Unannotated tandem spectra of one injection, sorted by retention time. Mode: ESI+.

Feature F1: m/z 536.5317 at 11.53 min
mass/charge;rel_int
122.0944;0.25
129.9900;0.26
200.9529;0.21
253.2746;0.25
254.2867;0.22
255.2957;0.21
256.2567;0.24
264.2620;0.24
265.9610;1.00
270.2732;0.27
270.3092;0.26
282.3111;0.22
284.2971;0.23
285.3380;0.21
362.9314;0.29
373.1780;0.24
436.1757;0.21
469.3301;0.26
471.8088;0.23
494.5295;0.24
507.2971;0.23
534.3307;0.24

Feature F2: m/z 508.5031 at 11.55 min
mass/charge;rel_int
150.1267;0.34
209.9187;0.30
226.9546;0.35
227.9623;0.31
230.1123;0.31
266.9730;0.33
270.3195;0.42
271.3275;0.34
298.3113;0.30
320.8997;0.30
363.7028;0.30
371.1541;0.43
437.2333;1.00
439.1508;0.72
441.2962;0.60
442.3006;0.69
469.3216;0.68
471.0977;0.31
486.9092;0.38
506.3051;0.35
506.3557;0.37
506.5524;0.94

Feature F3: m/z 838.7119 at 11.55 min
mass/charge;rel_int
135.0912;0.10
158.9621;0.36
162.0543;0.11
226.9501;1.00
227.9542;0.17
261.1821;0.10
279.9791;0.10
291.2230;0.09
362.9235;0.17
387.2298;0.09
388.8643;0.09
430.9101;0.24
455.3221;0.10
498.8995;0.25
566.8859;0.34
589.7301;0.09
605.8936;0.10
634.8743;0.18
699.5696;0.10
702.8622;0.27
771.4817;0.19
834.6365;0.10

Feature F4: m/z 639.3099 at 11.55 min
mass/charge;rel_int
122.1054;0.44
132.9926;0.41
136.1176;0.34
159.9739;0.36
191.0976;0.34
197.9732;0.51
227.9563;0.37
283.2601;0.82
284.2702;0.33
311.2901;0.53
355.3426;0.34
362.9379;0.43
363.9381;0.36
401.9657;0.35
430.9060;0.35
504.9113;0.36
566.8929;0.35
569.3224;1.00
594.3682;0.35
614.3837;0.34
620.6780;0.50
636.5555;0.37

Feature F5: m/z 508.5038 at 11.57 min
mass/charge;rel_int
129.9832;0.43
226.9420;0.60
238.9578;0.47
241.2671;0.42
252.8757;0.54
256.2603;1.00
257.3024;0.53
265.9596;0.46
270.3189;0.72
284.2870;0.49
285.2939;0.43
311.1234;0.43
312.3214;0.44
362.2319;0.49
362.9518;0.51
373.2164;0.53
411.1672;0.46
431.1785;0.60
505.2510;0.52
505.3628;0.54
506.1101;0.76
506.5581;0.79

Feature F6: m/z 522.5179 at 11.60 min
mass/charge;rel_int
98.8525;0.40
184.8887;0.38
232.1244;0.43
235.1261;0.43
269.3005;0.40
270.3156;1.00
271.3138;0.93
272.3242;0.37
320.8667;0.68
326.3411;0.41
337.1550;0.42
388.8671;0.53
424.1722;0.41
453.1605;0.38
478.4866;0.37
484.3672;0.41
485.2828;0.39
492.5421;0.39
519.3118;0.39
519.8362;0.39
520.5803;0.46
520.5974;0.57

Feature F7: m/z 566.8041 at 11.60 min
mass/charge;rel_int
122.0941;0.10
158.9627;0.27
212.2347;0.09
226.9520;1.00
230.9285;0.08
245.0872;0.09
282.2784;0.12
294.9394;0.12
362.9249;0.62
364.0794;0.09
373.9751;0.12
430.9125;0.32
435.3004;0.08
457.9253;0.08
465.2523;0.08
497.0654;0.08
511.5664;0.12
520.5686;0.09
532.8527;0.08
563.3420;0.09
563.5236;0.09
564.8306;0.09

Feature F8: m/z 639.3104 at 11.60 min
mass/charge;rel_int
136.1156;0.52
155.0673;0.44
156.1570;0.56
159.9718;0.51
177.1555;0.47
184.8864;0.65
226.9473;0.85
282.0110;0.67
282.3218;0.51
362.9287;0.58
446.4214;0.64
463.2674;0.48
498.9125;0.49
500.9100;0.49
503.9070;0.46
553.2997;0.47
569.3179;1.00
600.6145;0.46
606.8724;0.56
635.4242;0.45
636.4346;0.54
637.4803;0.66

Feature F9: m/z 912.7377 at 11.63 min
mass/charge;rel_int
129.9859;0.09
158.9621;0.09
216.9185;0.10
217.0798;0.09
226.9502;0.31
227.9539;0.13
362.9213;0.17
363.9468;0.09
371.1610;0.10
455.3128;0.16
479.3795;0.09
494.5663;1.00
495.5676;0.62
496.5692;0.09
507.1352;0.09
514.8375;0.09
566.8975;0.11
584.2412;0.09
639.3277;0.10
908.5337;0.13
909.5900;0.15
910.1397;0.11

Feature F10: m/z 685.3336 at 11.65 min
mass/charge;rel_int
90.9778;0.09
144.0363;0.10
188.0620;0.08
209.0383;0.09
226.9491;0.12
304.9771;0.08
306.8877;0.08
344.8994;0.08
362.9200;0.08
379.3027;0.11
384.3102;0.08
463.2573;0.08
469.9234;0.09
474.1122;0.08
502.9545;0.08
547.8123;0.09
566.8857;0.13
681.1339;0.08
681.4007;0.12
682.4411;0.08
683.4341;1.00
683.5319;0.14

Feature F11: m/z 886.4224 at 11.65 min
mass/charge;rel_int
158.9584;0.30
226.9488;0.82
242.9232;0.27
269.1652;0.26
285.0757;0.31
335.2070;0.28
377.1859;0.29
441.2921;0.56
456.3116;0.30
474.1036;0.29
494.5674;1.00
498.9004;0.27
514.8987;0.36
522.6164;0.52
578.5203;0.39
609.2653;0.32
633.5477;0.31
659.4850;0.27
783.6142;0.51
784.6097;0.45
815.5107;0.35
825.5330;0.32

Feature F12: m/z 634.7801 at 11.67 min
mass/charge;rel_int
129.0951;0.06
136.0476;0.06
158.9623;0.33
226.9491;0.88
227.9568;0.07
265.2681;0.07
277.1521;0.07
294.9355;0.09
361.9052;0.06
362.9231;1.00
363.9216;0.10
364.2672;0.07
430.9111;0.97
431.9127;0.11
447.4116;0.07
498.8999;0.14
526.7854;0.07
565.8398;0.07
567.8627;0.09
569.3151;0.17
631.4461;0.07
632.5852;0.08

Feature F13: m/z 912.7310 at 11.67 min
mass/charge;rel_int
107.9629;0.10
226.9505;0.19
242.2811;0.10
265.9538;0.16
294.9349;0.11
352.9076;0.12
362.9257;0.16
379.9298;0.11
430.9094;0.11
480.5432;0.11
494.5615;1.00
495.5650;0.56
496.5687;0.12
503.0291;0.10
522.6014;0.13
537.9073;0.13
776.8902;0.15
857.5057;0.10
909.6533;0.19
909.6985;0.11
910.5958;0.12
912.7210;0.11

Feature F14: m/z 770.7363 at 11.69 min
mass/charge;rel_int
108.0801;0.15
158.9629;0.28
226.9491;1.00
227.9550;0.13
228.9514;0.12
287.1118;0.10
294.9323;0.14
362.9249;0.59
430.9117;0.25
446.3358;0.10
469.9193;0.10
498.9006;0.49
499.8999;0.12
566.8864;0.34
567.8854;0.10
634.8730;0.52
635.8773;0.19
636.5499;0.21
636.8673;0.16
702.8636;0.41
766.5311;0.09
768.6016;0.09

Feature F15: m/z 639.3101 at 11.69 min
mass/charge;rel_int
158.9677;0.44
186.0835;0.24
197.9740;0.27
226.9488;0.40
229.1141;0.25
283.2604;1.00
300.9699;0.26
310.3095;0.23
390.8321;0.27
401.9455;0.26
432.9128;0.34
566.9065;0.27
567.3851;0.25
569.2493;0.26
569.3120;0.39
597.7972;0.26
599.5840;0.26
623.5260;0.24
636.5463;0.36
637.3679;0.27
637.4783;0.42
637.5322;0.33

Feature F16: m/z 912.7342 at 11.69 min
mass/charge;rel_int
158.9637;0.16
226.9488;0.17
243.9464;0.07
270.9848;0.08
295.2158;0.07
301.2151;0.07
339.1112;0.06
345.2504;0.07
353.0617;0.06
362.9325;0.07
430.9106;0.11
437.8891;0.07
494.5622;1.00
495.5684;0.37
599.5060;0.06
684.8901;0.06
700.0637;0.07
739.5958;0.07
821.6274;0.07
906.2983;0.07
910.6544;0.09
912.7429;0.07

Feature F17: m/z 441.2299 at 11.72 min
mass/charge;rel_int
175.1171;0.32
226.9496;0.31
231.0839;0.33
232.1247;0.27
242.9150;0.31
243.9378;0.57
311.9289;0.28
315.0996;0.28
334.2862;0.29
369.1965;0.40
371.0377;0.28
371.1644;0.51
372.1683;0.31
373.2524;0.28
398.2124;0.28
406.2292;0.31
437.2277;0.67
438.2408;1.00
438.5048;0.61
439.2359;0.84
439.3730;0.31
439.5050;0.48

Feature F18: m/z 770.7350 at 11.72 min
mass/charge;rel_int
108.0789;0.15
135.0177;0.11
135.1217;0.12
136.1135;0.13
158.9629;0.41
172.1126;0.17
174.0234;0.13
210.1299;0.17
226.9503;1.00
242.9274;0.13
271.1352;0.12
294.9335;0.20
360.8864;0.12
362.9241;0.13
430.9148;0.49
494.5450;0.11
498.9058;0.40
561.2572;0.11
566.8947;0.50
634.8708;0.24
686.4407;0.12
702.8610;0.11

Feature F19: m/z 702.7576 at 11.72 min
mass/charge;rel_int
94.0633;0.09
118.9299;0.12
144.1850;0.11
158.9633;0.40
167.0652;0.08
176.0372;0.11
226.9516;1.00
283.1887;0.08
362.9225;0.37
398.3871;0.09
401.9495;0.11
430.9122;0.90
431.9230;0.12
477.3153;0.10
498.9003;0.20
513.2994;0.09
520.3241;0.10
566.8889;0.11
569.3231;0.14
671.4111;0.09
698.9855;0.16
700.6311;0.09

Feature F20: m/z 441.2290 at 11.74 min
mass/charge;rel_int
217.0974;0.57
227.9660;0.52
259.0777;0.46
262.1324;0.45
265.9604;0.55
275.1006;0.49
287.1433;0.51
301.9696;0.56
315.1524;0.62
336.3629;0.56
372.1703;0.62
372.9832;0.55
377.1565;0.65
396.2057;0.47
400.2597;0.61
403.1589;0.47
438.1699;0.44
438.2423;0.79
438.5118;0.85
439.2460;1.00
439.3327;0.49
439.5105;0.40

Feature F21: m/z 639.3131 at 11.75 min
mass/charge;rel_int
103.0527;0.38
150.1296;0.35
158.9636;0.91
167.0034;0.34
226.9485;1.00
264.2628;0.39
265.9591;0.43
268.9607;0.38
287.1547;0.47
313.1599;0.54
331.2288;0.32
332.0923;0.33
362.9286;0.49
492.5556;0.38
500.9103;0.35
555.2441;0.35
567.3259;0.38
569.3101;0.97
574.5149;0.77
575.5187;0.37
592.3441;0.35
637.4375;0.37

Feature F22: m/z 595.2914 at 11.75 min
mass/charge;rel_int
132.9838;0.28
139.0752;0.25
158.9641;1.00
171.0648;0.27
226.9494;0.60
257.1820;0.26
265.9669;0.26
278.2846;0.26
292.9548;0.25
362.9215;0.42
366.2317;0.27
430.9104;0.33
509.2698;0.31
511.1691;0.27
525.2918;0.67
527.3049;0.31
534.5214;0.30
550.5702;0.26
556.9286;0.32
591.5599;0.38
592.5249;0.32
593.4778;0.29

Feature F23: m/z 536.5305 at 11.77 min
mass/charge;rel_int
123.0394;0.49
129.9855;0.74
158.9713;0.49
174.1172;0.50
254.2824;0.46
265.9594;0.99
267.9654;0.51
276.1501;0.46
278.2856;0.48
283.2881;0.48
284.3266;0.60
315.2008;0.48
401.9319;0.44
409.1863;0.49
453.7754;0.67
463.2275;0.52
494.5229;1.00
495.5392;0.56
533.3790;0.42
533.8018;0.48
533.8846;0.59
534.5886;0.65

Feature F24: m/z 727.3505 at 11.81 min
mass/charge;rel_int
158.9657;0.34
171.0899;0.36
173.0762;0.33
226.9497;1.00
243.9412;0.38
255.9219;0.33
268.9756;0.34
294.9421;0.38
310.9299;0.40
311.1896;0.35
311.2984;0.34
375.2867;0.38
591.5665;0.41
592.5231;0.47
596.8533;0.34
627.4318;0.45
661.8010;0.41
686.4384;0.34
696.9605;0.35
723.5219;0.45
725.4062;0.44
725.4942;0.57

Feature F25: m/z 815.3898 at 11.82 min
mass/charge;rel_int
129.9853;0.46
158.9625;0.54
175.9570;0.58
187.0590;0.54
200.9482;0.56
226.9515;0.92
265.9587;0.89
268.9528;0.49
270.9770;0.73
321.2342;0.44
337.9285;0.46
362.9230;0.76
380.9471;0.49
452.5107;0.56
494.5593;0.96
495.5773;1.00
525.2892;0.46
535.2777;0.51
681.9558;0.47
811.7886;0.45
813.5666;0.51
813.6481;0.68

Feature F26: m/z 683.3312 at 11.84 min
mass/charge;rel_int
129.9852;0.36
131.1638;0.54
136.1080;0.48
158.9561;0.49
226.9523;1.00
242.9290;0.50
265.9654;0.36
279.2331;0.36
324.3333;0.38
362.9346;0.42
379.9097;0.65
387.4286;0.38
430.9173;0.44
494.5615;0.43
507.3854;0.40
613.3374;0.91
618.5022;0.37
640.8344;0.37
666.8314;0.37
679.4876;0.41
680.5820;0.39
681.4159;0.61

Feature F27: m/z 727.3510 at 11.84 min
mass/charge;rel_int
164.0050;0.41
226.9512;1.00
265.9575;0.43
284.9106;0.47
297.1192;0.45
320.8653;0.50
339.2830;0.45
423.8874;0.49
430.9062;0.59
437.1790;0.47
463.0082;0.42
471.2131;0.44
639.9129;0.52
641.3533;0.43
685.4307;0.54
686.4402;0.82
689.9285;0.43
723.4948;0.67
724.6430;0.46
725.4077;0.50
725.4694;0.59
725.6730;0.54

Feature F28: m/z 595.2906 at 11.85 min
mass/charge;rel_int
131.0854;0.34
135.1140;0.30
158.9617;0.58
200.0985;0.32
206.1101;0.29
225.1107;0.32
226.9510;0.87
282.3132;0.34
296.3366;0.40
430.9117;0.44
496.5573;0.30
507.3138;0.30
516.5245;0.34
525.2808;1.00
562.8656;0.48
563.8257;0.38
592.3626;0.33
592.5180;0.36
593.3974;0.43
593.4690;0.36
593.5162;0.33
593.5513;0.30

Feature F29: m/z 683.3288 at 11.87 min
mass/charge;rel_int
122.1050;0.43
126.0612;0.43
226.9515;1.00
244.1243;0.42
294.9417;0.43
300.9796;0.64
311.2905;0.42
340.6805;0.55
362.9355;0.45
375.3132;0.52
429.4231;0.42
443.8079;0.56
518.2077;0.50
518.8375;0.46
545.3874;0.42
576.5154;0.42
604.4011;0.42
618.0417;0.57
624.4193;0.42
660.7921;0.42
679.5824;0.44
680.4106;0.54

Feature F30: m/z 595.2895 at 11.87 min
mass/charge;rel_int
142.0584;0.45
216.9172;0.48
226.9491;0.61
227.1212;0.46
252.2678;0.50
280.8778;0.50
283.3207;0.75
292.9563;0.47
296.3067;0.53
298.1626;0.48
310.3053;0.52
311.2173;0.51
322.8620;0.47
362.9263;0.86
371.2230;0.50
430.9136;0.69
525.2885;1.00
592.3846;0.47
592.5078;0.71
592.8683;0.46
593.3629;0.53
593.5147;0.46

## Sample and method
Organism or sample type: Cyanobacteria
Mass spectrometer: maXis
Preparation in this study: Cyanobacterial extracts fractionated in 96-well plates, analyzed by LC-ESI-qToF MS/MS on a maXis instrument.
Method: LC-ESI-qToF MS/MS, maXis
Project: Cyanobacteria
